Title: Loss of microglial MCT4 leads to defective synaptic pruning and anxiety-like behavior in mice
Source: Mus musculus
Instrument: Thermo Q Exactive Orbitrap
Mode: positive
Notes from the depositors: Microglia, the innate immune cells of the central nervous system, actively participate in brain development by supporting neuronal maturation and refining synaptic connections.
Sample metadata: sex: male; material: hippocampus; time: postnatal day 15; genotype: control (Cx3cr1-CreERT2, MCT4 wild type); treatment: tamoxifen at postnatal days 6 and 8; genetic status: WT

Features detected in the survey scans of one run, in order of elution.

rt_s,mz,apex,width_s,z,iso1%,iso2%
2,359.819,2.5e4,3,-,-,-
2,154.984,1.0e5,3,-,-,-
2,125.964,2.9e4,4,-,-,-
3,141.964,4.6e4,3,-,-,-
3,141.953,4.8e4,2,-,-,-
3,209.154,3.6e4,11,-,-,-
4,83.086,3.2e4,5,-,-,-
4,98.060,2.8e4,2,-,-,-
4,174.999,3.1e4,3,-,-,-
4,228.232,2.5e4,3,-,-,-
5,225.132,3.7e4,4,-,-,-
5,82.019,3.4e4,3,-,-,-
5,174.977,3.1e4,5,-,-,-
6,110.027,3.2e4,6,-,-,-
6,236.957,2.4e4,2,-,-,-
6,91.505,4.5e4,11,-,-,-
6,73.532,4.2e4,8,-,-,-
6,98.071,3.6e4,2,-,-,-
6,130.492,3.4e4,6,-,-,-
6,125.972,3.3e4,5,-,-,-
6,195.100,3.1e4,4,-,-,-
6,186.987,2.7e4,3,-,-,-
6,141.965,4.2e4,8,-,-,-
6,119.001,4.1e4,10,-,-,-
6,179.991,3.6e4,12,-,-,-
6,151.076,3.4e4,8,-,-,-
6,129.066,2.9e4,3,-,-,-
6,70.065,2.5e4,4,-,-,-
6,404.816,2.5e4,3,-,-,-
7,111.023,4.9e4,1,-,-,-
7,182.962,3.9e4,17,-,-,-
7,151.983,3.7e4,2,-,-,-
7,72.009,3.6e4,6,-,-,-
7,129.959,3.1e4,9,-,-,-
7,133.101,2.5e4,2,-,-,-
7,290.887,4.0e4,2,-,-,-
7,329.918,3.7e4,4,-,-,-
7,318.887,3.7e4,7,-,-,-
7,444.808,3.5e4,9,-,-,-
7,145.990,3.3e4,1,-,-,-
7,119.025,3.3e4,3,-,-,-
7,125.038,3.2e4,4,-,-,-
7,187.134,3.0e4,4,-,-,-
7,135.117,2.9e4,3,-,-,-
7,161.974,2.5e4,5,-,-,-
7,86.007,3.2e4,4,-,-,-
7,359.819,3.0e4,3,-,-,-
7,190.979,2.9e4,3,-,-,-
8,90.008,1.7e5,5,-,-,-
8,113.960,1.4e5,6,-,-,-
8,154.984,1.3e5,10,-,-,-
8,110.016,1.3e5,7,-,-,-
8,182.977,1.0e5,6,-,-,-
8,154.999,5.6e4,4,-,-,-
8,131.969,3.9e4,9,-,-,-
8,168.010,3.6e4,3,-,-,-
8,167.006,3.4e4,4,-,-,-
8,318.908,3.1e4,9,-,-,-
8,228.232,2.7e4,3,-,-,-
8,144.066,2.7e4,5,-,-,-
8,119.037,4.5e4,3,-,-,-
8,307.083,3.5e4,3,-,-,-
8,199.001,3.1e4,7,-,-,-
8,98.961,2.7e4,3,-,-,-
9,88.953,2.8e4,3,-,-,-
9,110.017,1.2e5,10,-,-,-
9,138.991,4.0e4,8,-,-,-
9,117.935,3.6e4,11,-,-,-
9,288.891,3.3e4,8,-,-,-
9,131.979,3.1e4,4,-,-,-
9,167.982,2.7e4,3,-,-,-
9,106.992,2.7e4,3,-,-,-
10,113.960,1.2e5,12,-,-,-
10,272.919,4.9e4,10,-,-,-
10,119.086,2.9e4,5,-,-,-
10,173.030,2.6e4,3,-,-,-
10,85.029,3.1e4,7,-,-,-
10,188.458,2.7e4,4,-,-,-
11,133.975,7.8e4,18,-,-,-
11,107.529,5.0e4,27,-,-,-
11,183.982,4.6e4,23,-,-,-
11,159.102,4.6e4,11,-,-,-
11,303.884,4.4e4,11,-,-,-
11,290.887,4.0e4,2,-,-,-
11,259.894,3.2e4,4,-,-,-
11,113.969,4.9e4,12,-,-,-
11,210.933,3.9e4,28,-,-,-
11,124.059,3.4e4,7,-,-,-
11,119.026,3.3e4,2,-,-,-
11,227.164,2.7e4,7,-,-,-
12,90.009,1.9e5,7,-,-,-
12,348.071,3.7e4,6,-,-,-
12,131.979,3.7e4,3,-,-,-
12,119.037,3.7e4,6,-,-,-
12,87.055,3.6e4,4,-,-,-
12,94.521,3.2e4,3,-,-,-
12,70.065,3.1e4,2,-,-,-
12,100.967,2.9e4,5,-,-,-
12,128.971,2.7e4,2,-,-,-
13,106.029,4.1e4,4,-,-,-
